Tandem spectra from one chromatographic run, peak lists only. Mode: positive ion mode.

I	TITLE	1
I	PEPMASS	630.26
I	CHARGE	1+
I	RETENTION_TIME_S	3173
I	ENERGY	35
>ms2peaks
270.08 : 105;
271.12 : 36;
306.12 : 82;
414.26 : 200;
415.25 : 164;
432.26 : 100;
433.31 : 91;
450.21 : 328;
451.29 : 299;
468.23 : 880;
469.36 : 640;
594.27 : 392;
595.26 : 557;
612.26 : 805;
613.25 : 1000

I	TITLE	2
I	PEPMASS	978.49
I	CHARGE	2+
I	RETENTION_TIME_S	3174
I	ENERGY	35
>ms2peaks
363.45 : 217;
468.37 : 227;
509.54 : 121;
637.66 : 566;
638.68 : 188;
690.53 : 160;
817.46 : 274;
898.15 : 862;
935.72 : 331;
957.92 : 644;
962.12 : 978;
1089.09 : 1000;
1348.42 : 692

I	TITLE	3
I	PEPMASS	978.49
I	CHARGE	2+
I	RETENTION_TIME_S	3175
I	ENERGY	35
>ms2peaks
279.02 : 177;
437.43 : 177;
532.68 : 262;
638.57 : 861;
747.43 : 1000;
934.66 : 971;
1331.52 : 790

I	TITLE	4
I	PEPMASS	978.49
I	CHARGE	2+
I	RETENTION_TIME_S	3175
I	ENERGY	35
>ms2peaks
468.06 : 240;
469.26 : 490;
496.24 : 708;
539.08 : 470;
581.35 : 182;
606.47 : 355;
631.42 : 267;
638.32 : 1000;
639.39 : 209;
805.78 : 276;
946.75 : 907;
958.10 : 921;
1079.35 : 182;
1246.21 : 221;
1307.85 : 345;
1331.53 : 562;
1348.72 : 182;
1350.16 : 955;
1365.73 : 156;
1449.72 : 718;
1511.12 : 371;
1655.96 : 155

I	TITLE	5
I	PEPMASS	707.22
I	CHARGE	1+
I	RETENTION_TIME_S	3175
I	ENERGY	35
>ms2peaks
239.76 : 199;
269.94 : 748;
277.21 : 693;
399.56 : 512;
450.37 : 219;
458.40 : 223;
459.03 : 341;
475.17 : 821;
544.10 : 779;
545.18 : 587;
554.93 : 575;
555.92 : 406;
566.06 : 529;
652.28 : 716;
656.50 : 490;
670.10 : 1000;
688.11 : 990;
689.63 : 322

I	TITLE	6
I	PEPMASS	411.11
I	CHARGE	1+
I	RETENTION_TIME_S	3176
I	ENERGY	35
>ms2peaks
169.14 : 83;
172.95 : 53;
195.12 : 105;
197.13 : 51;
211.00 : 103;
213.15 : 48;
223.12 : 44;
225.24 : 54;
226.19 : 46;
236.19 : 58;
241.11 : 78;
249.05 : 51;
267.01 : 97;
275.20 : 82;
281.31 : 94;
283.19 : 101;
291.15 : 45;
296.17 : 65;
297.25 : 99;
313.37 : 60;
335.14 : 93;
337.30 : 85;
355.29 : 69;
365.27 : 109;
369.52 : 62;
375.12 : 168;
392.56 : 218;
393.30 : 1000

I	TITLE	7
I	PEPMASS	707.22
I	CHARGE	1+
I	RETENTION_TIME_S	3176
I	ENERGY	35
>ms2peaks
209.46 : 105;
225.25 : 294;
235.14 : 248;
258.12 : 182;
381.20 : 259;
386.26 : 426;
398.96 : 521;
433.62 : 127;
434.94 : 171;
453.33 : 204;
543.32 : 228;
544.38 : 160;
545.31 : 692;
560.29 : 160;
572.55 : 401;
652.15 : 144;
657.53 : 203;
662.51 : 149;
688.34 : 1000;
689.49 : 140

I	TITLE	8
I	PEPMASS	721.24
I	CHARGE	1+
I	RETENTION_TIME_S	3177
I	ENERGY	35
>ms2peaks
256.16 : 608;
257.46 : 109;
265.43 : 98;
376.28 : 200;
384.25 : 516;
411.15 : 123;
413.43 : 407;
454.54 : 314;
512.12 : 246;
540.41 : 533;
559.31 : 640;
572.51 : 333;
574.08 : 146;
618.58 : 121;
661.42 : 214;
677.35 : 259;
721.52 : 1000

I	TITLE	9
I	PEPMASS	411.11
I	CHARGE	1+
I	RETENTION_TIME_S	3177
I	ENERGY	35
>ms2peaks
152.81 : 52;
174.97 : 62;
183.11 : 69;
189.16 : 51;
198.93 : 61;
213.19 : 71;
215.02 : 55;
228.17 : 46;
230.94 : 89;
256.99 : 59;
261.11 : 80;
265.15 : 64;
271.23 : 48;
276.96 : 45;
279.08 : 134;
281.36 : 49;
293.40 : 53;
297.29 : 130;
300.69 : 58;
303.27 : 77;
309.41 : 51;
315.25 : 104;
335.07 : 50;
365.34 : 51;
375.25 : 175;
385.86 : 55;
393.14 : 1000;
403.23 : 99

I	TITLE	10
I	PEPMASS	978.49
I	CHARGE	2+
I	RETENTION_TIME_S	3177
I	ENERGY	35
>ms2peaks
306.32 : 184;
466.99 : 427;
468.05 : 99;
523.16 : 366;
533.50 : 154;
585.27 : 146;
639.62 : 490;
654.94 : 106;
713.60 : 231;
838.08 : 178;
848.40 : 286;
894.37 : 254;
904.56 : 154;
935.10 : 138;
936.42 : 281;
961.22 : 489;
966.67 : 1000;
1219.00 : 292;
1345.58 : 725;
1349.70 : 270;
1350.66 : 211

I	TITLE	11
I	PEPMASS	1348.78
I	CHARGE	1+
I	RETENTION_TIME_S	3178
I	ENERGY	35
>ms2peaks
452.31 : 97;
734.49 : 37;
752.40 : 272;
898.54 : 58;
914.40 : 196;
1042.61 : 36;
1060.54 : 226;
1078.30 : 35;
1184.57 : 89;
1202.55 : 1000;
1280.62 : 41;
1330.65 : 316;
1348.63 : 36

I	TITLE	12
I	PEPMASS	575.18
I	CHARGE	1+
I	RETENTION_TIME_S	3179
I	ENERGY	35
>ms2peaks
178.89 : 233;
181.05 : 217;
185.18 : 221;
199.30 : 273;
237.04 : 223;
250.24 : 264;
267.16 : 240;
280.07 : 310;
283.01 : 302;
297.26 : 361;
299.21 : 200;
300.12 : 219;
302.18 : 203;
322.32 : 191;
349.07 : 273;
365.04 : 244;
366.36 : 412;
393.31 : 485;
395.39 : 214;
401.18 : 403;
407.64 : 494;
411.30 : 253;
429.27 : 374;
438.54 : 276;
445.40 : 196;
529.61 : 488;
556.32 : 669;
557.26 : 1000

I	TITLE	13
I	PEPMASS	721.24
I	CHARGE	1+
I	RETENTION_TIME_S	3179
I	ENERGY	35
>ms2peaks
228.21 : 467;
255.33 : 260;
268.64 : 973;
307.00 : 126;
319.49 : 126;
333.41 : 311;
348.33 : 350;
351.31 : 335;
361.48 : 230;
375.33 : 245;
395.35 : 271;
400.56 : 555;
416.48 : 191;
476.29 : 744;
496.34 : 549;
535.99 : 625;
539.53 : 336;
540.68 : 219;
558.95 : 323;
574.26 : 967;
599.02 : 219;
675.10 : 574;
677.64 : 429;
685.92 : 448;
702.45 : 1000

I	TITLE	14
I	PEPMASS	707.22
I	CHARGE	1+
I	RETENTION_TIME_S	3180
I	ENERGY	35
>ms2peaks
203.25 : 284;
204.04 : 894;
251.16 : 269;
275.01 : 586;
275.63 : 436;
309.14 : 460;
321.34 : 599;
381.16 : 966;
399.23 : 1000;
415.42 : 353;
432.14 : 679;
460.55 : 862;
527.55 : 198;
544.53 : 929;
619.30 : 571;
662.61 : 316;
688.42 : 164

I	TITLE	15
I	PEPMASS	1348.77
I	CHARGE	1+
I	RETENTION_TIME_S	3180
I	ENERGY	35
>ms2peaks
434.31 : 35;
452.28 : 63;
468.21 : 31;
606.37 : 49;
734.43 : 33;
752.48 : 213;
898.69 : 44;
914.37 : 187;
1042.20 : 50;
1060.58 : 221;
1184.12 : 42;
1201.96 : 130;
1202.57 : 1000;
1280.53 : 38;
1330.66 : 325

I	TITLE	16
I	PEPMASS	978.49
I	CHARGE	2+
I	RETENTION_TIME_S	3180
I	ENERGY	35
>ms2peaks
429.02 : 150;
559.95 : 502;
707.21 : 164;
723.60 : 308;
731.41 : 816;
757.16 : 1000;
773.66 : 505;
862.18 : 321;
929.46 : 858;
935.69 : 262;
961.85 : 472

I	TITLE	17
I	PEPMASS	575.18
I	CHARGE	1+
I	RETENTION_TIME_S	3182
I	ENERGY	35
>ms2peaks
163.02 : 138;
183.14 : 142;
186.93 : 129;
188.95 : 150;
208.97 : 164;
238.98 : 219;
265.51 : 344;
266.40 : 201;
268.06 : 227;
271.26 : 176;
283.27 : 400;
301.32 : 186;
314.44 : 246;
357.05 : 166;
377.18 : 244;
403.22 : 130;
413.39 : 212;
415.39 : 140;
428.81 : 359;
429.50 : 233;
435.31 : 136;
438.73 : 149;
446.46 : 146;
493.44 : 158;
504.28 : 225;
539.44 : 323;
556.33 : 522;
557.35 : 1000

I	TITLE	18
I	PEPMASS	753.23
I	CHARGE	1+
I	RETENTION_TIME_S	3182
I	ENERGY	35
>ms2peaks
211.01 : 66;
246.04 : 53;
247.15 : 74;
263.35 : 165;
264.07 : 158;
270.80 : 48;
273.18 : 51;
283.02 : 57;
289.00 : 72;
304.39 : 104;
305.06 : 87;
306.23 : 673;
342.47 : 51;
445.22 : 158;
448.99 : 179;
508.39 : 40;
534.95 : 42;
546.24 : 59;
552.23 : 119;
590.11 : 121;
591.21 : 100;
606.48 : 151;
704.50 : 81;
708.33 : 79;
709.41 : 376;
711.58 : 64;
734.38 : 1000;
735.54 : 163

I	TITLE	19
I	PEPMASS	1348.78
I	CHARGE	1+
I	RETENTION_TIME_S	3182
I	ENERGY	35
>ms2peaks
434.32 : 61;
452.28 : 66;
624.33 : 33;
752.43 : 224;
898.53 : 36;
914.39 : 127;
1042.26 : 36;
1060.55 : 141;
1078.44 : 34;
1184.64 : 44;
1202.63 : 1000;
1280.70 : 48;
1330.66 : 367;
1348.64 : 59

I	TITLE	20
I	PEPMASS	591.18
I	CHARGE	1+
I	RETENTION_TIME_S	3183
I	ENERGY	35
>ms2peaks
215.19 : 1000;
254.49 : 344;
255.10 : 519;
265.43 : 419;
295.66 : 693;
297.34 : 363;
299.37 : 921;
300.49 : 555;
313.21 : 609;
350.39 : 419;
351.39 : 501;
365.08 : 729;
368.31 : 613;
427.21 : 321;
445.60 : 400;
467.43 : 418;
517.31 : 244;
545.46 : 1000;
554.31 : 610;
555.52 : 264;
563.03 : 767;
573.52 : 794

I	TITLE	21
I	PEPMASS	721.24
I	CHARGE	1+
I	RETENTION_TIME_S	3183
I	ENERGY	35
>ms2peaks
209.39 : 248;
238.26 : 444;
262.16 : 236;
283.00 : 424;
297.50 : 225;
343.21 : 177;
369.51 : 284;
382.21 : 248;
412.45 : 885;
425.42 : 397;
492.31 : 650;
523.31 : 299;
531.32 : 231;
555.12 : 385;
558.46 : 523;
566.41 : 498;
574.66 : 383;
584.47 : 422;
599.64 : 1000;
600.41 : 242;
607.43 : 318;
667.17 : 228;
675.87 : 725;
677.51 : 298;
684.38 : 373;
685.71 : 292;
696.91 : 579;
702.42 : 306

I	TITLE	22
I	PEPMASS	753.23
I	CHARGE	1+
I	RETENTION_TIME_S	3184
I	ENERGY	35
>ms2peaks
217.16 : 166;
257.38 : 310;
268.13 : 128;
297.30 : 421;
306.15 : 499;
307.27 : 104;
363.84 : 154;
365.18 : 338;
391.32 : 348;
411.14 : 736;
450.32 : 336;
470.17 : 542;
504.44 : 166;
509.51 : 300;
535.38 : 336;
548.65 : 153;
589.36 : 189;
606.48 : 966;
649.28 : 469;
692.33 : 178;
698.85 : 544;
734.62 : 658;
735.33 : 1000;
752.87 : 724

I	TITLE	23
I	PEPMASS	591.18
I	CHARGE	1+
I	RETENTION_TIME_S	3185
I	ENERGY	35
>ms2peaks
178.92 : 68;
225.05 : 480;
253.00 : 85;
255.24 : 533;
279.14 : 81;
281.46 : 95;
289.27 : 415;
297.05 : 285;
299.13 : 371;
309.28 : 155;
361.22 : 154;
413.27 : 74;
427.27 : 52;
428.32 : 90;
445.20 : 542;
469.50 : 101;
493.91 : 201;
555.59 : 117;
573.14 : 1000

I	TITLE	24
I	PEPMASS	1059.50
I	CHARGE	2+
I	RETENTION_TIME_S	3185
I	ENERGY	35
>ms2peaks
299.37 : 56;
408.22 : 41;
452.41 : 104;
567.13 : 127;
578.38 : 84;
594.33 : 49;
614.50 : 77;
629.13 : 37;
630.27 : 107;
697.35 : 123;
698.60 : 107;
752.38 : 65;
777.29 : 45;
896.19 : 187;
898.47 : 611;
905.63 : 49;
914.61 : 531;
988.54 : 208;
1016.56 : 115;
1024.64 : 53;
1042.28 : 1000

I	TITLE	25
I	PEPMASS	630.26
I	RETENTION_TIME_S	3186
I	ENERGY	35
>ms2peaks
270.17 : 68;
306.21 : 42;
414.21 : 271;
432.30 : 127;
450.26 : 354;
468.27 : 872;
594.28 : 519;
612.25 : 1000

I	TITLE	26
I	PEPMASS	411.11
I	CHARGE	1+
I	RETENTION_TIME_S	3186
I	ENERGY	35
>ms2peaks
171.03 : 31;
177.19 : 31;
183.17 : 72;
187.10 : 47;
196.72 : 43;
211.17 : 55;
213.09 : 50;
216.35 : 50;
217.31 : 41;
231.13 : 72;
234.34 : 44;
253.10 : 87;
269.13 : 51;
279.39 : 35;
288.90 : 41;
300.14 : 73;
321.27 : 36;
327.37 : 40;
351.58 : 71;
355.22 : 95;
364.38 : 35;
366.44 : 47;
373.63 : 46;
374.68 : 77;
383.56 : 93;
392.92 : 1000;
393.65 : 74;
396.39 : 86

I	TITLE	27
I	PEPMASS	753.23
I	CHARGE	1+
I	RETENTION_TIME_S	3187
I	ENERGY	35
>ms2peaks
300.96 : 174;
306.22 : 327;
366.60 : 314;
379.37 : 630;
406.33 : 356;
445.22 : 332;
470.24 : 508;
504.34 : 273;
573.04 : 577;
590.67 : 461;
607.14 : 176;
675.21 : 687;
711.63 : 396;
724.91 : 161;
733.98 : 203;
734.70 : 673;
735.53 : 1000

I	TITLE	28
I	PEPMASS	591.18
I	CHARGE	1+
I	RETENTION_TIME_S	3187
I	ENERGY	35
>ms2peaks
205.11 : 271;
212.12 : 337;
221.18 : 413;
249.32 : 121;
251.26 : 257;
253.27 : 180;
255.25 : 273;
257.12 : 220;
263.18 : 142;
272.01 : 321;
279.28 : 536;
282.32 : 145;
283.08 : 278;
296.10 : 209;
315.34 : 139;
335.21 : 133;
355.39 : 214;
363.13 : 733;
375.33 : 423;
379.47 : 126;
400.52 : 197;
427.27 : 477;
429.59 : 221;
445.35 : 147;
555.10 : 295;
564.46 : 308;
573.16 : 1000;
576.49 : 122

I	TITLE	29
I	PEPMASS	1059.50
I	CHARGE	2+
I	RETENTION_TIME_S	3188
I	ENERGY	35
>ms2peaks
445.46 : 82;
466.26 : 132;
468.34 : 303;
483.16 : 90;
496.34 : 299;
557.49 : 132;
614.35 : 93;
629.18 : 1000;
630.32 : 294;
763.20 : 199;
777.03 : 112;
836.04 : 264;
856.73 : 200;
857.37 : 78;
880.39 : 187;
896.61 : 150;
897.68 : 99;
898.44 : 226;
911.48 : 116;
914.59 : 993;
948.66 : 272;
978.81 : 189;
992.25 : 86;
1023.38 : 215;
1041.65 : 518;
1042.46 : 273;
1510.52 : 96;
1526.15 : 82

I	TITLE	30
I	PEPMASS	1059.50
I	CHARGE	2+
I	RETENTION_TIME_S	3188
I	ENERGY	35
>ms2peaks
401.34 : 40;
445.97 : 39;
462.98 : 54;
573.67 : 63;
626.09 : 43;
629.04 : 1000;
629.73 : 87;
733.44 : 141;
750.84 : 112;
751.58 : 44;
753.92 : 91;
763.33 : 294;
775.55 : 199;
793.67 : 125;
832.80 : 63;
836.94 : 129;
844.85 : 229;
896.20 : 257;
897.28 : 157;
954.73 : 53;
985.69 : 180;
1014.05 : 125;
1014.73 : 85;
1015.58 : 54;
1041.90 : 138;
1092.59 : 111;
1242.18 : 108;
1400.33 : 131

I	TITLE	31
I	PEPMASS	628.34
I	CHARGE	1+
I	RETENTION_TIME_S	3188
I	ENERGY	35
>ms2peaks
252.11 : 37;
270.10 : 81;
306.20 : 56;
414.21 : 245;
432.28 : 139;
450.24 : 353;
468.31 : 833;
594.27 : 497;
612.28 : 1000

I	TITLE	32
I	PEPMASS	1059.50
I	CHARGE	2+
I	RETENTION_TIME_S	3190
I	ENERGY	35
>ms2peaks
373.23 : 108;
405.23 : 196;
432.48 : 149;
468.22 : 477;
568.16 : 120;
569.48 : 136;
593.57 : 102;
595.18 : 121;
614.08 : 122;
629.01 : 913;
630.21 : 482;
631.11 : 104;
715.52 : 161;
734.69 : 255;
751.48 : 191;
775.04 : 115;
836.82 : 162;
845.25 : 150;
861.59 : 149;
879.74 : 122;
897.67 : 177;
898.35 : 481;
914.16 : 1000;
967.16 : 352;
973.65 : 114;
1024.45 : 353;
1041.93 : 443;
1042.62 : 351

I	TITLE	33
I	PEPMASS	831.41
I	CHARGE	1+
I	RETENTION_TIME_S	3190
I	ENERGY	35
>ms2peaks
293.13 : 176;
358.10 : 155;
390.25 : 372;
417.21 : 34;
440.13 : 47;
474.14 : 111;
477.31 : 45;
485.23 : 36;
503.21 : 1000;
537.26 : 38;
604.15 : 104;
621.16 : 251;
650.42 : 40;
718.25 : 644;
803.30 : 51;
813.42 : 217

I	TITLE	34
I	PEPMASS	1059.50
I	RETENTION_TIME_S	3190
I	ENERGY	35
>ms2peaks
298.98 : 105;
395.35 : 136;
450.34 : 228;
457.88 : 169;
460.87 : 98;
464.33 : 156;
557.22 : 105;
580.35 : 234;
585.56 : 104;
605.59 : 176;
629.25 : 1000;
630.10 : 457;
631.63 : 190;
665.32 : 181;
691.42 : 377;
762.76 : 227;
775.36 : 190;
844.61 : 894;
860.61 : 83;
877.99 : 438;
879.58 : 106;
900.11 : 340;
973.04 : 105;
1015.48 : 402;
1032.60 : 112;
1039.74 : 301;
1041.31 : 90

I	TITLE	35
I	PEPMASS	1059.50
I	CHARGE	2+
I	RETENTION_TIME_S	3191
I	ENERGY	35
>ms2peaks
306.39 : 79;
349.50 : 100;
449.81 : 200;
468.35 : 1000;
469.15 : 94;
591.96 : 98;
609.72 : 202;
613.30 : 119;
614.40 : 260;
629.20 : 460;
630.06 : 458;
630.98 : 320;
697.54 : 106;
710.63 : 80;
733.10 : 86;
835.81 : 110;
836.64 : 112;
845.93 : 120;
847.73 : 91;
896.34 : 94;
898.49 : 384;
914.51 : 717;
1000.34 : 145;
1042.48 : 715;
1235.19 : 152;
1385.12 : 83;
1510.91 : 127;
1511.83 : 393

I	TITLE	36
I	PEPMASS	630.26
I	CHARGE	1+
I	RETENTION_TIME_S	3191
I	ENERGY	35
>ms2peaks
252.16 : 43;
270.09 : 87;
306.16 : 68;
414.29 : 231;
432.26 : 166;
450.33 : 372;
468.24 : 901;
594.26 : 554;
612.26 : 1000

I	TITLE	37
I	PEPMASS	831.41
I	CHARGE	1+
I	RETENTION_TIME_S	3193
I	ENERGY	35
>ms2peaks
245.08 : 42;
293.16 : 207;
358.16 : 133;
390.25 : 486;
440.18 : 73;
474.12 : 142;
477.30 : 52;
502.35 : 63;
503.22 : 1000;
604.32 : 122;
621.33 : 314;
622.47 : 30;
650.39 : 74;
718.28 : 676;
803.28 : 48;
813.37 : 234

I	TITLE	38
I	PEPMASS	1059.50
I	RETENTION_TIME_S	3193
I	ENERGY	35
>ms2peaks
303.40 : 145;
372.39 : 45;
398.33 : 45;
415.54 : 48;
461.71 : 109;
519.65 : 94;
572.23 : 42;
629.12 : 1000;
630.23 : 165;
631.14 : 51;
648.97 : 193;
663.22 : 39;
699.59 : 179;
715.41 : 48;
734.83 : 225;
769.85 : 80;
774.84 : 177;
776.43 : 158;
831.17 : 57;
843.53 : 88;
844.19 : 305;
878.22 : 82;
879.59 : 84;
896.90 : 50;
937.41 : 118;
1015.74 : 115;
1040.65 : 287;
1041.67 : 338

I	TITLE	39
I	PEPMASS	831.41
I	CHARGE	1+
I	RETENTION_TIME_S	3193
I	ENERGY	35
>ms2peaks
245.02 : 32;
264.99 : 31;
293.06 : 223;
340.13 : 37;
358.17 : 149;
390.14 : 396;
391.27 : 88;
417.17 : 33;
440.15 : 93;
474.16 : 165;
475.19 : 41;
477.29 : 54;
485.33 : 39;
503.18 : 1000;
504.28 : 271;
604.22 : 121;
605.33 : 43;
621.21 : 228;
622.30 : 102;
650.32 : 37;
718.29 : 521;
719.32 : 280;
786.39 : 35;
803.32 : 43;
813.38 : 183;
814.38 : 114

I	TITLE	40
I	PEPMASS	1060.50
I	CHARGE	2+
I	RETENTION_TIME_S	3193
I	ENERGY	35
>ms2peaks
444.59 : 107;
468.45 : 136;
536.94 : 72;
570.55 : 118;
614.39 : 350;
621.25 : 109;
629.03 : 358;
630.22 : 174;
631.23 : 288;
733.30 : 147;
772.77 : 70;
845.41 : 244;
856.07 : 88;
878.19 : 97;
896.42 : 81;
897.67 : 194;
898.74 : 128;
914.55 : 154;
932.60 : 102;
1024.54 : 82;
1025.15 : 142;
1042.28 : 1000;
1370.11 : 181;
1381.19 : 77;
1418.06 : 97;
1470.90 : 76;
1511.18 : 150;
1511.85 : 157

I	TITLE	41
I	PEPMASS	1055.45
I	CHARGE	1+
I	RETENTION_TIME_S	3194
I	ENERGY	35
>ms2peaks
351.14 : 82;
449.40 : 182;
453.76 : 349;
454.52 : 183;
468.16 : 1000;
490.28 : 340;
518.42 : 70;
565.18 : 81;
569.05 : 330;
571.39 : 118;
613.13 : 297;
616.24 : 66;
629.32 : 247;
765.16 : 93;
841.28 : 182;
891.05 : 87;
900.96 : 253;
952.44 : 82;
974.12 : 292;
981.32 : 131;
1033.40 : 410;
1037.17 : 425

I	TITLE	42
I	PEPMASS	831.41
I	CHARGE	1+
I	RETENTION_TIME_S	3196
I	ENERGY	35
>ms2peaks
244.98 : 39;
293.16 : 176;
358.20 : 153;
390.12 : 460;
417.18 : 41;
440.22 : 71;
474.14 : 122;
475.33 : 30;
477.38 : 40;
485.19 : 51;
502.12 : 45;
503.19 : 1000;
537.27 : 32;
604.20 : 153;
621.18 : 312;
650.31 : 58;
718.31 : 703;
803.40 : 66;
813.35 : 284

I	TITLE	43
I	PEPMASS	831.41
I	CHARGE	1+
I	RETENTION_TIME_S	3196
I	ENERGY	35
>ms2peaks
245.03 : 31;
293.07 : 148;
294.13 : 38;
340.19 : 33;
358.20 : 167;
390.20 : 438;
391.25 : 62;
417.06 : 30;
440.16 : 59;
474.19 : 122;
475.18 : 68;
477.25 : 55;
503.17 : 1000;
504.24 : 233;
604.28 : 118;
605.37 : 51;
621.17 : 292;
622.29 : 94;
650.35 : 59;
718.28 : 535;
719.31 : 298;
786.18 : 38;
803.28 : 35;
813.38 : 220;
814.48 : 83

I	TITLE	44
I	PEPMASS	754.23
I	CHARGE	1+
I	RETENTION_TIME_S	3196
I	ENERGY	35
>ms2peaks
251.02 : 226;
263.08 : 152;
269.94 : 317;
299.25 : 544;
307.27 : 116;
363.16 : 470;
365.24 : 199;
407.20 : 270;
408.12 : 570;
429.59 : 134;
433.21 : 458;
445.40 : 101;
482.02 : 197;
538.27 : 134;
555.16 : 154;
558.29 : 106;
571.21 : 179;
571.98 : 188;
573.90 : 143;
591.16 : 323;
602.69 : 279;
605.24 : 80;
708.49 : 369;
709.26 : 420;
717.08 : 125;
735.34 : 1000

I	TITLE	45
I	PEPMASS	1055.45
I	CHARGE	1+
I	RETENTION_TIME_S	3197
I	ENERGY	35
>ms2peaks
353.17 : 157;
398.44 : 193;
449.97 : 146;
451.21 : 116;
454.32 : 94;
455.62 : 393;
468.30 : 867;
491.45 : 63;
535.38 : 151;
569.02 : 375;
599.15 : 87;
600.58 : 69;
611.46 : 75;
616.37 : 345;
625.66 : 99;
627.39 : 157;
629.45 : 81;
709.20 : 209;
773.76 : 199;
893.55 : 333;
915.65 : 89;
952.46 : 251;
974.26 : 1000;
1009.56 : 175;
1012.78 : 227;
1032.94 : 207;
1033.79 : 99;
1037.79 : 87

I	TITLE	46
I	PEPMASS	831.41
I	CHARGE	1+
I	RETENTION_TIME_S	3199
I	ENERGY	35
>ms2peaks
245.04 : 37;
293.07 : 195;
294.19 : 38;
329.21 : 34;
358.14 : 146;
359.23 : 39;
390.19 : 359;
391.24 : 120;
417.37 : 31;
440.13 : 53;
474.16 : 130;
475.25 : 60;
477.30 : 45;
502.52 : 111;
503.24 : 1000;
504.30 : 266;
537.32 : 35;
604.20 : 124;
605.28 : 50;
621.20 : 242;
622.37 : 97;
650.38 : 35;
718.23 : 563;
719.34 : 303;
786.31 : 42;
803.45 : 37;
813.34 : 204;
814.45 : 142

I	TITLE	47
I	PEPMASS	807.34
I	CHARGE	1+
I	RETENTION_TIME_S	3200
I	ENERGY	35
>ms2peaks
613.20 : 298;
645.26 : 188;
652.23 : 52;
684.21 : 56;
775.26 : 1000

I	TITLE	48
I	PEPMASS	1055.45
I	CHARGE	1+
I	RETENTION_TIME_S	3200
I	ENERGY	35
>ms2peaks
387.23 : 758;
615.37 : 1000;
672.20 : 270;
687.21 : 889;
849.23 : 706;
960.35 : 707;
1055.68 : 510

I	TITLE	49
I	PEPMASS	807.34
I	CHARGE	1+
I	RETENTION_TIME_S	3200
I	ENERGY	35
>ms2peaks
613.24 : 158;
614.33 : 314;
645.27 : 88;
646.29 : 126;
652.21 : 30;
653.23 : 39;
684.18 : 37;
685.24 : 43;
775.29 : 391;
776.27 : 1000

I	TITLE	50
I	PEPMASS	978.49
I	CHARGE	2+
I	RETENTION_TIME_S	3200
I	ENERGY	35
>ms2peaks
959.82 : 1000

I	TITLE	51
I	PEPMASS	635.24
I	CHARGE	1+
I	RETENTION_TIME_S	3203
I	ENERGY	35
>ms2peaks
287.91 : 134;
333.41 : 433;
363.24 : 283;
413.20 : 371;
418.24 : 234;
448.23 : 172;
469.54 : 1000;
491.14 : 357;
616.39 : 296

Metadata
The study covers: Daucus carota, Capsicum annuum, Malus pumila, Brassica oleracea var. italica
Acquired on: LTQ-FT (Thermo Fisher Scientific)
Sample: isolate: KDRI2022_SE62_KP008; organism: Capsicum annuum; tissue: fruit
Data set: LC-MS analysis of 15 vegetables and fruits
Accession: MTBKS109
